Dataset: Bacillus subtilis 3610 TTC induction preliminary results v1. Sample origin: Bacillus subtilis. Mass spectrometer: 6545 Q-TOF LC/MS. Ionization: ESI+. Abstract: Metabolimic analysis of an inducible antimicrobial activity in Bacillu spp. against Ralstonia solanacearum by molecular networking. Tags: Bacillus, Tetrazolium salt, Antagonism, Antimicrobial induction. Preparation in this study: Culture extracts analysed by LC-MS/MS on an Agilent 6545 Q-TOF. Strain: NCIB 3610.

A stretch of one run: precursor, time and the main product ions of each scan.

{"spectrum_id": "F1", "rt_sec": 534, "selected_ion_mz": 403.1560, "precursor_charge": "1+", "productMz": [403.1590, 374.4423, 374.4308, 197.8292, 195.0827, 195.0719, 181.0940, 181.0658, 174.9641, 139.0224, 139.0068, 133.9652, 105.0412, 105.0343, 104.9730, 81.9008, 77.0381, 61.9491], "rel_int": [61, 12, 9, 10, 10, 22, 15, 100, 23, 14, 42, 9, 12, 22, 11, 12, 26, 15]}

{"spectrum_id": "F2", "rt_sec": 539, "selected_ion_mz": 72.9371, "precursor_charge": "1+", "productMz": [59.7233, 59.6600, 58.0256, 58.0205, 50.5962], "rel_int": [31, 37, 68, 100, 27]}

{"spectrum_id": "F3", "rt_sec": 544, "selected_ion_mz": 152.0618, "productMz": [152.0629, 143.9100, 142.0933, 137.0622, 124.1554, 89.0302, 89.0219, 63.9279, 56.0513, 54.9412], "rel_int": [100, 5, 6, 7, 5, 5, 8, 8, 5, 5]}

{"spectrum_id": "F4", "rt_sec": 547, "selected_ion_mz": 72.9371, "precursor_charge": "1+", "productMz": [69.0764, 69.0708, 67.9631, 66.6402, 66.6322, 60.3055, 60.2973, 60.2925, 59.8878, 53.9696, 51.1991], "rel_int": [38, 77, 73, 46, 53, 56, 52, 100, 48, 89, 40]}

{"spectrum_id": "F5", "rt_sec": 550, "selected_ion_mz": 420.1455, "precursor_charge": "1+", "productMz": [420.1437, 349.7094, 323.0213, 296.8675, 198.0717, 198.0559, 159.9136, 105.0451, 104.0879, 104.0828, 95.0564, 95.0496, 60.0200], "rel_int": [100, 12, 11, 18, 10, 48, 31, 19, 7, 15, 13, 81, 32]}

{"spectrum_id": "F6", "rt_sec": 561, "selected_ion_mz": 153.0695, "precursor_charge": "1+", "productMz": [153.0680, 151.0679, 151.0532, 147.1179, 127.0557, 124.0308, 113.1308, 88.9323], "rel_int": [100, 7, 33, 12, 7, 8, 12, 7]}

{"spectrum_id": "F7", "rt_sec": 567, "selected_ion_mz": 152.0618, "productMz": [152.0617, 146.0659, 146.0585, 97.9508, 58.9837], "rel_int": [100, 1, 1, 5, 1]}

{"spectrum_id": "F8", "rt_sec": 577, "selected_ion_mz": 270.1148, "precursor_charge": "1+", "productMz": [270.1153, 208.1432, 195.0915, 148.0778, 132.9319, 131.0854, 121.0507, 107.9661, 103.0542, 91.0420, 81.0705, 66.8826], "rel_int": [73, 35, 50, 63, 39, 41, 73, 64, 49, 100, 58, 38]}

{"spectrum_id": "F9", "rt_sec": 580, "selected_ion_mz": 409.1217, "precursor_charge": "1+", "productMz": [409.1227, 381.3634, 381.3461, 367.2636, 299.1294, 250.0321, 219.7669, 195.0308, 194.8069, 162.9259, 136.8929, 116.8524, 109.0788, 109.0687, 109.0478, 95.0480, 86.0323, 59.0738], "rel_int": [45, 16, 41, 82, 98, 15, 16, 14, 16, 21, 14, 18, 14, 24, 100, 21, 34, 35]}

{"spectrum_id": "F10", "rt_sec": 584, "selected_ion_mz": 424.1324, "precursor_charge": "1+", "productMz": [424.1335, 299.1317, 268.8893, 222.9332, 220.0541, 216.0736, 216.0440, 202.0937, 202.0823, 202.0707, 202.0418, 183.1297, 180.1683, 168.0823, 167.0723, 142.9234, 95.0492, 64.0485], "rel_int": [25, 4, 6, 4, 5, 4, 30, 3, 6, 11, 100, 3, 4, 4, 7, 4, 5, 5]}

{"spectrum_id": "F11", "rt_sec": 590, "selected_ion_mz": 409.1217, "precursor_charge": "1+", "productMz": [409.1244, 396.6617, 392.8817, 392.8662, 358.6626, 304.8231, 263.7880, 248.0209, 218.9355, 218.9160, 187.0507, 187.0346, 187.0257, 141.0729, 91.9230, 83.1133, 70.0609, 56.9156], "rel_int": [82, 21, 28, 25, 20, 47, 28, 28, 20, 30, 32, 82, 96, 20, 27, 36, 33, 100]}

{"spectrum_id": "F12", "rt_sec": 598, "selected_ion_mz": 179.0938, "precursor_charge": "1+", "productMz": [167.1424, 167.1334, 167.1153, 164.0706, 156.0320, 151.0641, 150.0923, 150.0827, 150.0731, 150.0585, 136.9689, 134.1135, 134.0933, 134.0835, 134.0591, 63.9482, 63.9436, 63.9183], "rel_int": [4, 4, 21, 33, 8, 37, 6, 8, 23, 57, 5, 4, 7, 15, 100, 5, 12, 4]}

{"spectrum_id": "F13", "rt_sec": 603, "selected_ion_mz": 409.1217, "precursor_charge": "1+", "productMz": [409.1217, 404.1750, 403.1686, 362.3498, 332.8932, 299.1287, 298.2256, 294.1753, 223.0976, 205.0401, 194.1152, 178.0849, 167.0810, 151.0623, 134.0607, 121.0509, 77.0392, 71.9282], "rel_int": [100, 25, 64, 16, 16, 29, 11, 10, 19, 22, 10, 11, 11, 13, 17, 11, 25, 16]}

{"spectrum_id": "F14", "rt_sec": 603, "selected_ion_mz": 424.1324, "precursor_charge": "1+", "productMz": [424.1354, 403.1791, 403.1613, 313.3811, 295.1870, 216.0457, 202.0710, 202.0426, 181.0765, 167.0858, 167.0707, 121.9698, 121.9591, 105.9210, 93.0096, 91.0039, 77.0528, 77.0401], "rel_int": [100, 10, 31, 7, 5, 13, 9, 84, 11, 8, 29, 6, 5, 9, 22, 14, 5, 25]}

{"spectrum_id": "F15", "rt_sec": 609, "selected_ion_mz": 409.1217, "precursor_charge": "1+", "productMz": [409.1190, 318.8694, 294.8712, 281.8628, 209.8256, 209.8154, 200.9134, 163.0322, 163.0249, 95.0485, 77.0899, 77.0487, 77.0382, 74.8916, 74.8787, 71.0879, 50.9510, 50.9465], "rel_int": [41, 14, 16, 20, 23, 28, 32, 22, 25, 57, 24, 35, 100, 13, 60, 18, 20, 18]}

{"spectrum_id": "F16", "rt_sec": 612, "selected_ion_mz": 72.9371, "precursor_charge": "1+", "productMz": [71.0882, 59.9714, 58.2682, 58.2631, 54.0789, 53.2459, 53.2404], "rel_int": [31, 50, 35, 39, 36, 100, 83]}

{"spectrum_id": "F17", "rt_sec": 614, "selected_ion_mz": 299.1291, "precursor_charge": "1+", "productMz": [299.1312, 297.2102, 294.1805, 271.1266, 264.8292, 221.0821, 194.1213, 194.0851, 193.1620, 179.0953, 166.0840, 156.0446, 121.0501, 121.0312, 95.0489, 77.0396, 75.9452, 72.9380], "rel_int": [100, 23, 20, 21, 19, 37, 24, 22, 28, 22, 18, 18, 70, 19, 57, 51, 21, 25]}

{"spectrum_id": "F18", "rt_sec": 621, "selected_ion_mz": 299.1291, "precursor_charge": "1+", "productMz": [299.1312, 281.2113, 263.1801, 257.2426, 237.2196, 212.1224, 196.8804, 196.0552, 194.1160, 152.0665, 134.0618, 121.0686, 121.0528, 105.0457, 84.9348, 77.0495, 77.0387, 65.9839], "rel_int": [84, 21, 15, 23, 16, 13, 22, 14, 16, 16, 15, 21, 21, 17, 13, 21, 100, 16]}

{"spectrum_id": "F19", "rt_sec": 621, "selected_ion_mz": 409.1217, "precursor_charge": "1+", "productMz": [409.1200, 387.4613, 368.2834, 315.1666, 270.0806, 261.9804, 195.1102, 195.0997, 193.1711, 177.1474, 106.8580, 106.8491, 95.0763, 95.0697, 95.0496, 82.8851, 72.0319, 62.9921], "rel_int": [13, 26, 10, 13, 16, 11, 8, 21, 17, 8, 9, 18, 8, 18, 100, 12, 11, 9]}

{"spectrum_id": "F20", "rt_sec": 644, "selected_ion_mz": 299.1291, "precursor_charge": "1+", "productMz": [299.1314, 285.2396, 275.2676, 275.1636, 224.0998, 223.1013, 191.8702, 145.0741, 136.0606, 130.0373, 121.0506, 105.0459, 77.0387, 75.9367], "rel_int": [75, 31, 21, 24, 19, 26, 20, 23, 18, 27, 20, 55, 100, 17]}

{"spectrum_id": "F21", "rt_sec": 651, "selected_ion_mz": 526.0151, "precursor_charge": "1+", "productMz": [526.0147, 465.6616, 454.5354, 389.2112, 317.9256, 303.9256, 259.1704, 248.1422, 165.1323, 141.0494, 140.1508, 140.1365, 140.1290, 135.1633, 106.0008, 105.0496, 72.0226, 57.9038], "rel_int": [100, 25, 24, 26, 27, 34, 47, 33, 28, 31, 24, 23, 39, 37, 26, 36, 39, 35]}

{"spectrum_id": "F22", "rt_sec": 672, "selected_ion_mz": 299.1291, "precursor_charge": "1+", "productMz": [299.1316, 271.2411, 227.2371, 224.1255, 177.1262, 167.0729, 155.9753, 121.0999, 121.0500, 107.0501, 105.0452, 95.0497, 85.9465, 77.0376, 69.0696], "rel_int": [56, 33, 34, 40, 54, 43, 33, 50, 100, 36, 31, 85, 34, 33, 40]}

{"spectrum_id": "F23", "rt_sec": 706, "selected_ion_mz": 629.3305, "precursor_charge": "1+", "productMz": [629.3278, 495.3890, 492.1168, 492.0732, 446.7794, 315.2445, 313.2746, 307.1097, 298.2325, 263.0328, 238.1765, 173.8378, 156.0143, 151.8564, 131.9442, 131.9345, 131.9261, 72.0581], "rel_int": [54, 16, 17, 22, 28, 22, 100, 20, 37, 30, 16, 19, 42, 16, 36, 23, 32, 25]}

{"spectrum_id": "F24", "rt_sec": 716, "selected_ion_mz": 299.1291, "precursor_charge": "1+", "productMz": [299.1250, 215.0844, 205.1231, 198.1301, 190.9369, 151.1479, 124.9601, 121.0507, 114.9071, 77.0388], "rel_int": [67, 42, 40, 57, 42, 44, 39, 45, 45, 100]}

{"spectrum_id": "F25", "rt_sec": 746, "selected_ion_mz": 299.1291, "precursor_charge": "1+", "productMz": [299.1311, 283.0276, 266.1147, 261.0557, 167.0730, 141.1201, 141.1125, 135.1172, 121.0504, 105.0452, 90.9354, 77.0391, 59.9487], "rel_int": [69, 48, 44, 53, 36, 33, 84, 38, 43, 38, 49, 100, 39]}

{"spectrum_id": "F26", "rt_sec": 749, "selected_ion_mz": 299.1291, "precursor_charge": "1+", "productMz": [299.1257, 263.2375, 252.2395, 190.8750, 174.1842, 165.0468, 150.0206, 145.1333, 145.1037, 119.9493, 109.1001, 107.0474, 77.0395, 72.9381, 71.0852, 62.9290, 57.0706, 56.9078], "rel_int": [100, 45, 32, 28, 31, 28, 36, 34, 28, 28, 30, 47, 32, 47, 46, 34, 47, 30]}

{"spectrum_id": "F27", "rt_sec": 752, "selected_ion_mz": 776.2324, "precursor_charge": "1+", "productMz": [720.5583, 607.3086, 519.6924, 519.1368, 503.1066, 445.1417, 445.1198, 429.0922, 372.1669, 372.1038, 371.1016, 295.2072, 281.0529, 225.0428, 223.0869, 223.0695, 144.1686, 109.1440], "rel_int": [50, 43, 20, 87, 61, 28, 100, 85, 37, 45, 74, 18, 54, 37, 24, 58, 18, 33]}

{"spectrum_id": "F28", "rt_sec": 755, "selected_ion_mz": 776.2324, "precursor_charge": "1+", "productMz": [503.1281, 503.1004, 445.1248, 429.0895, 371.1306, 371.1072, 371.0979, 370.8258, 355.0701, 341.0162, 297.0818, 281.0495, 280.9228, 223.0653, 221.0853, 149.8441, 82.9293, 77.0369], "rel_int": [21, 97, 94, 54, 33, 80, 100, 37, 38, 20, 49, 22, 18, 62, 35, 21, 27, 52]}

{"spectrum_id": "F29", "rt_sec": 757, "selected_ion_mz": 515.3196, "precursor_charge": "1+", "productMz": [515.3208, 438.2957, 438.2816, 431.5127, 380.9697, 313.9845, 226.7869, 220.8067, 157.1034, 142.0836, 84.9380, 56.9683, 56.9595], "rel_int": [100, 11, 15, 9, 10, 7, 6, 4, 5, 8, 10, 5, 5]}

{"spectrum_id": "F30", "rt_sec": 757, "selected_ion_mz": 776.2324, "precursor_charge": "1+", "productMz": [776.2332, 718.5764, 515.3177, 445.1131, 429.0880, 371.1243, 371.1023, 355.0704, 304.7103, 304.6982, 297.0827, 281.1719, 281.0532, 244.9801, 224.2505, 223.0557, 211.0157, 210.9998], "rel_int": [16, 17, 15, 19, 18, 28, 100, 59, 13, 12, 55, 18, 19, 13, 15, 26, 11, 15]}
